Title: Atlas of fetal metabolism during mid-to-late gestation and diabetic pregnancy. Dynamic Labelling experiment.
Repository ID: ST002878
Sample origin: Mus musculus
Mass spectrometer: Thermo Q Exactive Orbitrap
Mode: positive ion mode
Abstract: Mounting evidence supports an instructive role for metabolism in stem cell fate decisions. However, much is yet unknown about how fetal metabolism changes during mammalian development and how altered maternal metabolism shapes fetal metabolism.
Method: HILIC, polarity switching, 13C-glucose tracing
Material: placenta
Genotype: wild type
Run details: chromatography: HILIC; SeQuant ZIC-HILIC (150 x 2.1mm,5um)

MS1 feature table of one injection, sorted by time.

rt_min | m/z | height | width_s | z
22.98 | 371.161 | 3.9e4 | 10 | -
22.98 | 375.187 | 3.1e4 | 16 | -
22.98 | 370.232 | 2.4e4 | 16 | -
22.98 | 128.946 | 2.3e4 | 20 | -
22.98 | 292.875 | 2.0e4 | 16 | -
22.98 | 388.210 | 1.8e4 | 13 | -
22.98 | 256.058 | 1.7e4 | 44 | -
22.98 | 335.156 | 1.5e4 | 16 | -
22.98 | 144.993 | 1.4e4 | 159 | -
22.98 | 438.377 | 1.4e4 | 16 | -
22.98 | 226.904 | 1.2e4 | 40 | -
22.98 | 127.969 | 9.8e3 | 23 | -
22.98 | 127.075 | 9.3e3 | 282 | -
22.98 | 147.080 | 8.3e3 | 26 | -
22.98 | 129.091 | 7.0e3 | 88 | -
22.98 | 284.919 | 6.7e3 | 49 | -
22.98 | 262.912 | 6.1e3 | 36 | -
22.98 | 126.055 | 4.8e3 | 93 | -
23.04 | 163.075 | 8.2e4 | 13 | -
23.04 | 279.158 | 8.0e4 | 13 | -
23.04 | 220.132 | 7.8e4 | 13 | -
23.04 | 250.177 | 7.4e4 | 13 | -
23.04 | 319.283 | 6.4e4 | 13 | -
23.04 | 400.242 | 6.3e4 | 16 | 1
23.04 | 161.096 | 6.3e4 | 13 | -
23.04 | 199.169 | 6.2e4 | 13 | -
23.04 | 314.304 | 5.8e4 | 13 | -
23.04 | 107.070 | 5.1e4 | 16 | -
23.04 | 194.114 | 4.8e4 | 16 | -
23.04 | 193.133 | 4.7e4 | 20 | -
23.04 | 218.948 | 3.9e4 | 16 | -
23.04 | 286.273 | 3.8e4 | 13 | -
23.04 | 111.117 | 3.8e4 | 16 | -
23.04 | 313.174 | 3.7e4 | 20 | -
23.04 | 153.090 | 3.5e4 | 16 | -
23.04 | 301.140 | 3.5e4 | 10 | -
23.04 | 294.205 | 3.4e4 | 13 | -
23.04 | 151.096 | 3.3e4 | 13 | -
23.04 | 283.164 | 3.3e4 | 16 | -
23.04 | 296.925 | 3.2e4 | 13 | -
23.04 | 177.054 | 3.1e4 | 13 | -
23.04 | 212.164 | 3.1e4 | 13 | -
23.04 | 258.242 | 2.9e4 | 13 | -
23.04 | 214.179 | 2.8e4 | 13 | -
23.04 | 177.127 | 2.6e4 | 13 | -
23.04 | 327.007 | 2.5e4 | 16 | -
23.04 | 335.195 | 2.5e4 | 16 | -
23.04 | 415.209 | 2.5e4 | 10 | -
23.04 | 340.319 | 2.5e4 | 13 | -
23.04 | 227.200 | 2.5e4 | 13 | -
23.04 | 125.096 | 2.4e4 | 16 | -
23.04 | 329.003 | 2.4e4 | 13 | -
23.04 | 123.080 | 2.3e4 | 20 | -
23.04 | 406.221 | 2.3e4 | 13 | -
23.04 | 123.117 | 2.2e4 | 16 | -
23.04 | 137.096 | 2.2e4 | 20 | -
23.04 | 200.164 | 2.1e4 | 13 | -
23.04 | 198.000 | 2.1e4 | 16 | -
23.04 | 213.184 | 2.1e4 | 16 | -
23.04 | 196.966 | 2.1e4 | 16 | -
23.04 | 249.184 | 1.8e4 | 10 | -
23.04 | 89.060 | 1.8e4 | 23 | -
23.04 | 107.086 | 1.7e4 | 20 | -
23.04 | 203.106 | 1.7e4 | 10 | -
23.04 | 219.174 | 1.6e4 | 572 | -
23.04 | 111.080 | 1.6e4 | 82 | -
23.04 | 243.148 | 1.6e4 | 10 | -
23.04 | 219.982 | 1.6e4 | 13 | -
23.04 | 127.112 | 1.6e4 | 26 | -
23.04 | 261.158 | 1.6e4 | 10 | -
23.04 | 191.163 | 1.4e4 | 13 | -
23.04 | 183.101 | 1.4e4 | 16 | -
23.04 | 209.153 | 1.4e4 | 20 | -
23.04 | 137.132 | 1.3e4 | 23 | -
23.04 | 121.101 | 1.3e4 | 26 | -
23.04 | 141.091 | 1.3e4 | 357 | -
23.04 | 233.189 | 1.2e4 | 20 | -
23.04 | 135.116 | 1.2e4 | 26 | -
23.04 | 153.127 | 1.2e4 | 46 | -
23.04 | 183.137 | 1.2e4 | 20 | -
23.04 | 250.999 | 1.2e4 | 16 | -
23.04 | 133.101 | 1.1e4 | 23 | -
23.04 | 151.111 | 1.1e4 | 92 | -
23.04 | 209.189 | 1.1e4 | 20 | -
23.04 | 223.168 | 1.1e4 | 13 | -
23.04 | 171.137 | 1.1e4 | 20 | -
23.04 | 195.137 | 1.1e4 | 16 | -
23.04 | 81.070 | 1.0e4 | 53 | -
23.04 | 139.075 | 9.8e3 | 370 | -
23.04 | 185.153 | 9.6e3 | 16 | -
23.04 | 186.911 | 8.6e3 | 66 | -
23.04 | 142.948 | 7.8e3 | 27 | -
23.04 | 198.112 | 7.7e3 | 30 | -
23.04 | 215.163 | 7.7e3 | 272 | -
23.04 | 83.086 | 7.3e3 | 40 | -
23.04 | 157.085 | 7.3e3 | 37 | -
23.04 | 169.122 | 7.3e3 | 33 | -
23.04 | 124.075 | 6.8e3 | 172 | -
23.04 | 125.059 | 6.6e3 | 217 | -
23.04 | 156.101 | 6.6e3 | 420 | -
23.04 | 240.170 | 6.5e3 | 43 | -
23.04 | 113.096 | 5.9e3 | 33 | -
23.09 | 282.278 | 7.9e4 | 10 | -
23.09 | 238.179 | 7.6e4 | 13 | -
23.09 | 158.153 | 7.3e4 | 13 | -
23.09 | 144.982 | 6.9e4 | 30 | -
23.09 | 173.117 | 6.3e4 | 16 | -
23.09 | 180.963 | 6.3e4 | 60 | -
23.09 | 117.070 | 5.4e4 | 13 | -
23.09 | 228.231 | 4.8e4 | 13 | -
23.09 | 211.169 | 4.4e4 | 13 | -
23.09 | 128.948 | 4.1e4 | 23 | -
23.09 | 193.158 | 4.0e4 | 13 | -
23.09 | 170.117 | 3.9e4 | 13 | -
23.09 | 280.262 | 3.7e4 | 13 | -
23.09 | 272.257 | 3.6e4 | 13 | -
23.09 | 335.124 | 3.3e4 | 10 | -
23.09 | 254.247 | 3.3e4 | 13 | -
23.09 | 135.080 | 3.1e4 | 13 | -
23.09 | 219.098 | 3.1e4 | 16 | -
23.09 | 146.980 | 3.0e4 | 26 | -
23.09 | 197.153 | 2.5e4 | 20 | -
23.09 | 175.148 | 2.5e4 | 13 | -
23.09 | 142.122 | 2.4e4 | 16 | -
23.09 | 119.085 | 2.4e4 | 20 | -
23.09 | 186.185 | 2.3e4 | 13 | -
23.09 | 156.138 | 2.3e4 | 20 | -
23.09 | 336.324 | 2.2e4 | 10 | -
23.09 | 118.065 | 2.2e4 | 20 | -
23.09 | 144.138 | 2.1e4 | 17 | -
23.09 | 188.127 | 1.9e4 | 16 | -
23.09 | 226.179 | 1.8e4 | 13 | -
23.09 | 255.231 | 1.7e4 | 20 | -
23.09 | 197.128 | 1.7e4 | 13 | -
23.09 | 168.138 | 1.7e4 | 17 | -
23.09 | 162.953 | 1.4e4 | 37 | -
23.09 | 154.122 | 1.4e4 | 17 | -
23.09 | 121.966 | 1.3e4 | 20 | -
23.09 | 139.111 | 1.2e4 | 222 | -
23.09 | 178.122 | 1.1e4 | 17 | -
23.09 | 184.169 | 1.1e4 | 13 | -
23.09 | 112.076 | 9.8e3 | 205 | -
23.09 | 181.122 | 9.8e3 | 20 | -
23.09 | 182.117 | 9.5e3 | 13 | -
23.09 | 272.914 | 8.8e3 | 57 | -
23.09 | 171.101 | 8.0e3 | 36 | -
23.09 | 93.070 | 7.9e3 | 44 | -
23.09 | 199.143 | 7.2e3 | 17 | -
23.09 | 105.070 | 6.1e3 | 26 | -
23.09 | 124.112 | 6.1e3 | 44 | -
23.15 | 95.086 | 5.3e4 | 20 | -
23.15 | 200.200 | 5.1e4 | 13 | -
23.15 | 360.322 | 4.9e4 | 13 | -
23.15 | 310.309 | 3.8e4 | 13 | -
23.15 | 125.071 | 3.3e4 | 17 | -
23.15 | 172.169 | 3.2e4 | 13 | -
23.15 | 247.179 | 2.9e4 | 13 | -
23.15 | 210.185 | 2.8e4 | 13 | -
23.15 | 286.927 | 1.8e4 | 60 | -
23.15 | 169.133 | 1.7e4 | 27 | -
23.15 | 206.943 | 1.3e4 | 37 | -
23.15 | 113.109 | 1.2e4 | 14 | -
23.15 | 209.059 | 1.1e4 | 10 | -
23.15 | 180.101 | 1.0e4 | 30 | -
23.15 | 151.086 | 1.0e4 | 30 | -
23.15 | 117.102 | 8.4e3 | 179 | -
23.15 | 103.956 | 6.0e3 | 23 | -
23.20 | 112.087 | 4.5e4 | 54 | -
23.20 | 122.096 | 3.8e4 | 17 | -
23.20 | 295.069 | 3.6e4 | 10 | -
23.20 | 194.117 | 1.2e4 | 31 | -
23.20 | 378.904 | 9.1e3 | 57 | -
23.20 | 128.968 | 5.2e3 | 17 | -
23.26 | 95.061 | 8.0e4 | 62 | -
23.26 | 112.117 | 1.8e4 | 17 | -
23.26 | 112.118 | 7.9e3 | 69 | -
23.26 | 138.066 | 5.6e3 | 288 | -
23.32 | 680.477 | 6.5e4 | 21 | 1
23.32 | 274.273 | 5.5e4 | 14 | -
23.32 | 685.433 | 2.5e4 | 21 | 1
23.32 | 158.096 | 2.0e4 | 14 | -
23.32 | 285.289 | 8.9e3 | 27 | -
23.32 | 409.142 | 7.4e3 | 52 | -
23.32 | 128.968 | 6.6e3 | 73 | -
23.32 | 378.878 | 6.1e3 | 38 | -
23.32 | 387.160 | 5.4e3 | 42 | -
23.32 | 268.103 | 3.8e3 | 66 | -
23.32 | 552.387 | 3.5e3 | 28 | -
23.32 | 418.870 | 3.4e3 | 21 | -
23.37 | 246.242 | 7.0e4 | 17 | 1
23.37 | 128.948 | 5.6e4 | 82 | -
23.37 | 218.211 | 2.2e4 | 21 | -
23.37 | 313.320 | 1.8e4 | 27 | 1
23.37 | 341.351 | 1.8e4 | 24 | 1
23.37 | 144.080 | 1.6e4 | 17 | -
23.37 | 369.382 | 1.5e4 | 31 | 1
23.37 | 122.060 | 9.3e3 | 54 | -
23.37 | 154.053 | 8.4e3 | 62 | -
23.37 | 130.065 | 5.9e3 | 17 | -
23.37 | 127.050 | 4.7e3 | 210 | -
